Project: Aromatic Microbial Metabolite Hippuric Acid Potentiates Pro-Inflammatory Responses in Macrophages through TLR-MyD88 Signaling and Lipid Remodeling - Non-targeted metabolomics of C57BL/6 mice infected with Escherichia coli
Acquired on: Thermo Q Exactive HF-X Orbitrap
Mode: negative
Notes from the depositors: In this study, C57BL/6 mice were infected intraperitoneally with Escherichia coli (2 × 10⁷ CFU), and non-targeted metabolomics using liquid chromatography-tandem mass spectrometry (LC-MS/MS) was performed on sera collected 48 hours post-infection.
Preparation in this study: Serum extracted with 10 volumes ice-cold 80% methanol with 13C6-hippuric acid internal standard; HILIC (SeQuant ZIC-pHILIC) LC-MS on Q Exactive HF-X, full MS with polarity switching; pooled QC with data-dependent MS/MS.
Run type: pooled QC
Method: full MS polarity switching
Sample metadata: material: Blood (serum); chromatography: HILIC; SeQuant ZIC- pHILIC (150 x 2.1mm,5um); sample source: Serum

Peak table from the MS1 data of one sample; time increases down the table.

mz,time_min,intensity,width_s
381.228,2.82,9.0e5,6
227.997,2.82,8.8e5,6
80.965,2.82,8.3e5,4
353.034,2.82,8.1e5,7
530.280,2.82,7.6e5,3
275.104,2.82,7.3e5,4
111.020,2.82,7.3e5,7
379.141,2.82,6.9e5,6
423.276,2.82,6.7e5,3
186.114,2.82,6.3e5,6
492.250,2.82,6.3e5,16
174.077,2.82,4.2e5,4
218.997,2.82,3.7e5,6
227.129,2.82,3.5e5,6
98.025,2.82,2.9e5,22
271.192,2.82,2.9e5,26
241.083,2.84,2.4e6,4
213.002,2.84,2.2e6,4
210.044,2.84,2.0e6,3
454.093,2.84,1.2e6,4
226.987,2.84,1.0e6,3
122.025,2.84,8.9e5,4
279.996,2.84,7.0e5,4
237.113,2.84,5.4e5,4
199.997,2.84,4.1e5,6
162.023,2.84,3.7e5,9
133.051,2.84,3.1e5,25
297.153,2.84,2.9e5,32
160.070,2.86,3.2e6,6
321.147,2.86,2.1e6,6
113.036,2.86,1.9e6,6
214.085,2.86,1.3e6,6
528.279,2.86,1.2e6,8
103.004,2.86,1.2e6,4
138.056,2.86,9.1e5,6
241.181,2.86,8.5e5,7
429.177,2.86,5.0e5,6
208.029,2.87,1.5e6,6
404.193,2.87,6.7e5,7
193.051,2.87,4.6e5,6
220.065,2.87,3.8e5,6
90.019,2.87,3.8e5,6
92.022,2.87,2.3e5,31
763.562,2.87,2.1e5,16
195.033,2.89,1.6e6,3
153.019,2.89,7.8e5,8
167.046,2.89,4.7e5,7
133.058,2.89,3.9e5,7
263.060,2.89,3.8e5,10
271.155,2.89,2.1e5,8
86.025,2.91,3.3e5,13
275.089,2.93,4.7e5,10
114.069,2.93,4.0e5,8
231.077,2.95,8.8e5,7
381.178,2.95,5.4e5,9
129.030,2.95,3.2e5,10
124.053,2.97,3.1e5,8
134.047,2.99,2.4e5,9
116.080,2.99,2.1e5,20
378.242,3.01,3.2e6,16
131.071,3.01,1.0e6,12
186.056,3.01,5.0e5,9
82.954,3.01,3.2e5,13
180.034,3.02,5.0e5,15
96.977,3.02,4.6e5,76
376.226,3.02,4.4e5,16
158.061,3.02,4.0e5,10
254.070,3.02,3.2e5,10
207.095,3.04,3.4e5,9
112.986,3.06,3.1e6,15
417.119,3.06,9.8e5,12
215.104,3.06,9.6e5,9
76.970,3.06,8.0e5,48
208.056,3.06,2.3e5,12
380.257,3.08,6.3e5,33
146.061,3.08,2.8e5,11
190.051,3.10,1.4e6,10
210.088,3.10,2.7e5,13
218.103,3.15,2.3e6,3
107.050,3.15,9.7e5,15
104.043,3.15,9.4e5,6
197.032,3.15,4.9e5,16
293.078,3.15,2.1e5,13
232.119,3.15,2.1e5,9
168.999,3.17,4.2e6,11
138.020,3.17,3.5e6,35
129.019,3.17,2.0e6,27
150.989,3.17,7.8e5,10
169.999,3.17,4.2e5,11
106.042,3.17,2.0e5,15
130.051,3.19,2.5e6,15
101.061,3.19,2.3e6,35
178.051,3.19,1.7e6,18
121.029,3.21,2.7e6,26
76.012,3.21,2.4e6,9
170.997,3.21,6.8e5,24
88.040,3.21,4.6e5,21
84.009,3.23,1.7e6,25
168.050,3.23,3.3e5,53
243.135,3.25,2.3e5,20
75.010,3.27,8.5e5,9
227.067,3.27,7.3e5,13
112.985,3.29,3.5e6,49
222.077,3.29,2.5e6,13
172.958,3.29,8.1e5,7
75.014,3.29,2.9e5,8
139.023,3.29,2.6e5,38
115.004,3.29,2.4e5,25
263.044,3.29,2.2e5,10
339.200,3.29,2.1e5,16
215.073,3.30,1.6e6,11
103.033,3.30,2.8e5,8
290.063,3.30,2.3e5,19
385.129,3.30,2.2e5,13
146.082,3.32,4.8e5,11
214.077,3.32,3.0e5,15
219.107,3.34,1.7e6,17
221.030,3.34,6.9e5,15
103.048,3.34,6.6e5,9
117.019,3.34,5.3e5,12
145.051,3.34,5.0e5,21
394.093,3.34,5.0e5,13
103.031,3.34,4.7e5,6
187.042,3.36,2.5e6,3
75.010,3.36,1.1e6,18
103.038,3.36,8.3e5,16
75.014,3.36,2.9e5,8
103.021,3.36,2.1e5,15
218.997,3.38,2.7e5,11
247.063,3.40,4.4e5,10
322.077,3.40,2.6e5,13
149.045,3.40,2.5e5,12
122.976,3.40,2.1e5,17
200.061,3.42,2.8e6,11
145.050,3.42,3.9e5,7
318.051,3.42,2.5e5,4
297.243,3.44,2.1e5,9
202.061,3.45,1.0e6,9
319.048,3.45,6.7e5,15
210.044,3.45,6.7e5,10
103.032,3.45,6.3e5,10
316.121,3.45,3.6e5,15
103.046,3.47,3.4e5,19
221.012,3.49,2.6e6,7
288.986,3.49,3.3e5,8
119.050,3.49,3.1e5,11
115.021,3.51,5.5e5,11
167.058,3.51,4.7e5,54
154.037,3.53,3.2e5,18
261.044,3.55,9.9e5,18
169.062,3.55,2.7e5,12
89.017,3.57,3.3e6,7
89.011,3.57,1.4e6,18
165.056,3.57,7.0e5,17
88.980,3.58,1.5e6,10
89.069,3.60,9.1e5,17
126.905,3.62,4.2e6,11
213.015,3.62,8.3e5,3
273.076,3.62,3.3e5,12
133.031,3.62,2.7e5,15
248.080,3.66,4.3e5,13
71.014,3.70,1.4e6,20
221.012,3.70,1.2e6,8
115.021,3.70,9.2e5,16
288.986,3.70,5.2e5,11
277.217,3.70,5.0e5,12
380.257,3.70,4.2e5,17
223.119,3.70,3.7e5,10
88.780,3.72,1.9e6,9
89.270,3.72,1.9e6,9
179.056,3.72,1.5e6,15
196.028,3.72,9.8e5,12
270.976,3.72,7.4e5,16
459.252,3.72,5.2e5,7
89.009,3.73,2.9e6,8
160.061,3.73,1.3e6,16
263.023,3.73,6.1e5,8
91.031,3.75,7.2e5,6
289.037,3.75,4.4e5,20
129.056,3.77,4.8e5,63
147.066,3.79,7.2e5,21
133.031,3.79,2.6e5,6
151.040,3.81,3.2e5,29
213.998,3.81,3.1e5,4
168.999,3.81,2.8e5,29
137.023,3.81,2.0e5,6
197.032,3.83,1.5e6,4
279.068,3.83,9.3e5,8
163.040,3.83,6.5e5,17
255.089,3.83,3.2e5,9
464.278,3.83,3.1e5,6
278.072,3.83,2.7e5,7
436.255,3.83,2.3e5,15
91.022,3.85,3.5e6,19
201.058,3.85,3.3e6,20
135.045,3.85,6.2e5,8
283.082,3.85,4.3e5,35
249.063,3.85,3.2e5,11
216.056,3.85,2.6e5,19
379.245,3.85,2.3e5,9
143.108,3.86,2.9e6,40
130.051,3.86,1.3e6,15
421.197,3.86,8.7e5,17
88.012,3.86,3.6e5,20
134.037,3.86,2.6e5,8
89.031,3.88,1.9e6,8
198.954,3.88,2.5e5,27
223.028,3.88,2.1e5,8
119.035,3.90,2.9e6,9
73.029,3.90,2.2e6,17
167.035,3.90,5.7e5,11
197.032,3.92,3.8e6,10
196.025,3.92,4.0e5,117
103.042,3.92,3.1e5,10
110.976,3.94,2.4e5,21
217.052,3.96,8.1e5,21
105.056,3.96,2.0e5,12
325.184,3.98,5.6e5,119
247.063,3.98,2.6e5,19
119.035,4.00,3.9e6,7
239.044,4.00,6.8e5,17
199.038,4.00,4.8e5,17
213.186,4.00,2.5e5,42
143.108,4.01,2.9e6,12
115.076,4.01,2.3e6,9
76.970,4.01,7.8e5,45
134.047,4.01,6.0e5,17
258.921,4.01,2.4e5,26
169.018,4.01,2.2e5,10
339.200,4.01,2.2e5,12
138.020,4.03,3.3e6,26
149.045,4.03,1.8e6,18
89.017,4.03,1.3e6,7
89.032,4.03,7.8e5,4
86.000,4.03,4.2e5,105
89.040,4.03,4.1e5,3
158.127,4.03,2.9e5,39
417.117,4.03,2.6e5,11
372.971,4.03,2.4e5,18
122.976,4.05,3.6e5,79
173.093,4.05,2.4e5,10
301.093,4.07,2.1e5,18
221.012,4.09,9.2e5,3
160.061,4.11,3.6e6,8
112.985,4.11,3.2e6,11
112.052,4.11,2.4e6,6
93.001,4.11,1.4e6,17
111.045,4.11,4.0e5,13
172.958,4.11,2.9e5,34
223.039,4.11,2.5e5,16
446.170,4.11,2.1e5,15
333.100,4.13,6.4e5,15
115.076,4.15,2.5e6,12
87.045,4.16,2.3e6,8
327.233,4.16,6.5e5,31
269.067,4.16,6.1e5,13
303.233,4.16,4.2e5,24
202.072,4.16,3.4e5,17
222.077,4.16,2.5e5,20
157.123,4.18,2.5e6,21
116.035,4.18,1.8e6,6
160.061,4.20,3.3e6,11
277.217,4.20,3.8e5,26
166.051,4.20,3.4e5,46
138.020,4.22,3.4e6,7
152.002,4.22,1.5e6,15
319.228,4.22,2.4e5,12
140.986,4.22,2.4e5,11
143.108,4.24,3.0e6,7
191.020,4.24,2.0e6,24
89.020,4.24,4.8e5,8
269.249,4.24,4.3e5,112
301.057,4.24,2.5e5,22
89.018,4.26,8.2e5,4
89.029,4.26,3.6e5,12
249.007,4.28,6.9e5,21
135.066,4.30,3.5e6,4
87.045,4.30,2.2e6,7
695.429,4.30,4.0e5,37
248.080,4.30,3.2e5,107
315.085,4.30,2.2e5,15
89.025,4.31,3.2e6,6
101.061,4.31,2.2e6,6
89.019,4.31,7.9e5,15
74.025,4.31,2.6e5,27
285.075,4.31,2.2e5,16
129.030,4.33,2.7e5,34
189.058,4.35,2.8e6,17
146.046,4.35,2.9e5,25
219.107,4.35,2.1e5,47
87.045,4.37,2.6e6,4
188.061,4.37,6.7e5,16
187.007,4.37,3.6e5,38
89.020,4.39,6.1e5,8
112.986,4.41,3.3e6,18
87.009,4.41,2.6e6,6
138.020,4.43,3.4e6,12
71.014,4.43,1.4e6,19
89.029,4.43,5.0e5,15
72.993,4.43,4.0e5,15
101.061,4.45,2.3e6,9
166.018,4.45,1.1e6,28
89.018,4.46,8.1e5,6
197.032,4.46,6.0e5,15
192.034,4.46,3.9e5,29
524.279,4.46,3.3e5,18
137.036,4.46,2.1e5,24
115.076,4.48,2.5e6,7
515.288,4.48,3.4e5,21
236.005,4.48,2.6e5,28
476.278,4.48,2.4e5,21
219.175,4.50,3.7e6,26
87.045,4.50,3.5e6,20
84.009,4.50,1.5e6,16
85.030,4.50,1.4e6,40
172.991,4.50,4.6e5,16
154.037,4.50,4.5e5,36
500.279,4.50,2.4e5,17
138.020,4.52,3.6e6,6
143.108,4.52,3.4e6,20
157.123,4.52,2.5e6,26
147.030,4.52,2.4e5,64
89.031,4.54,8.3e5,9
463.283,4.54,2.6e5,19
177.022,4.54,2.2e5,19
179.056,4.54,2.2e5,20
233.084,4.56,2.0e6,21
278.129,4.56,5.2e5,12
297.153,4.56,2.7e5,80
522.357,4.56,2.4e5,13
342.121,4.56,2.2e5,15
279.126,4.58,2.1e6,15
239.040,4.58,1.6e6,22
85.029,4.58,1.6e6,73
582.342,4.58,6.0e5,21
232.087,4.58,5.2e5,20
69.035,4.58,4.5e5,18
628.327,4.58,3.9e5,42
238.044,4.58,3.8e5,21
604.327,4.58,3.7e5,43
335.079,4.58,3.6e5,22
181.072,4.58,3.4e5,16
234.992,4.58,2.4e5,15
171.043,4.58,2.2e5,15
457.236,4.58,2.2e5,10
99.009,4.58,2.1e5,30
129.019,4.59,3.2e6,13
237.091,4.59,1.3e6,29
142.992,4.59,2.2e5,16
161.063,4.61,2.6e5,18
89.018,4.63,7.9e5,9
89.029,4.63,5.2e5,6
197.032,4.65,3.8e5,11
192.023,4.65,3.0e5,46
164.058,4.65,2.8e5,17
143.108,4.67,3.2e6,4
155.010,4.67,2.3e6,7
306.058,4.67,6.9e5,16
494.326,4.67,4.5e5,34
92.022,4.67,2.4e5,162
91.029,4.69,1.2e6,6
213.015,4.69,4.5e5,71
410.240,4.69,3.7e5,24
137.986,4.69,3.3e5,22
399.079,4.71,2.4e5,17
317.017,4.71,2.0e5,26
101.061,4.73,2.3e6,8
151.040,4.73,5.3e5,48
279.039,4.73,3.6e5,15
143.108,4.74,3.3e6,9
387.122,4.74,3.8e5,13
91.022,4.76,3.4e6,7
87.045,4.76,2.7e6,11
115.076,4.76,2.5e6,11
372.105,4.76,1.8e6,20
79.957,4.76,2.8e5,8
158.127,4.76,2.5e5,163
341.080,4.78,2.1e5,15
112.986,4.80,3.4e6,19
134.049,4.80,4.4e5,18
129.019,4.82,2.7e6,17
84.009,4.82,1.4e6,3
152.035,4.82,4.6e5,155
495.118,4.82,3.4e5,16
155.010,4.84,3.3e6,12
94.981,4.86,3.6e5,8
110.025,4.86,3.3e5,19
373.108,4.86,3.2e5,18
169.087,4.86,2.2e5,98
125.991,4.86,2.1e5,25
369.061,4.88,3.0e6,18
454.150,4.88,3.6e5,17
135.971,4.89,4.9e5,120
138.020,4.91,3.4e6,13
121.029,4.91,2.4e6,15
144.030,4.91,1.2e6,16
245.078,4.91,9.3e5,20
135.031,4.91,8.1e5,6
96.977,4.91,5.4e5,94
128.033,4.91,2.8e5,15
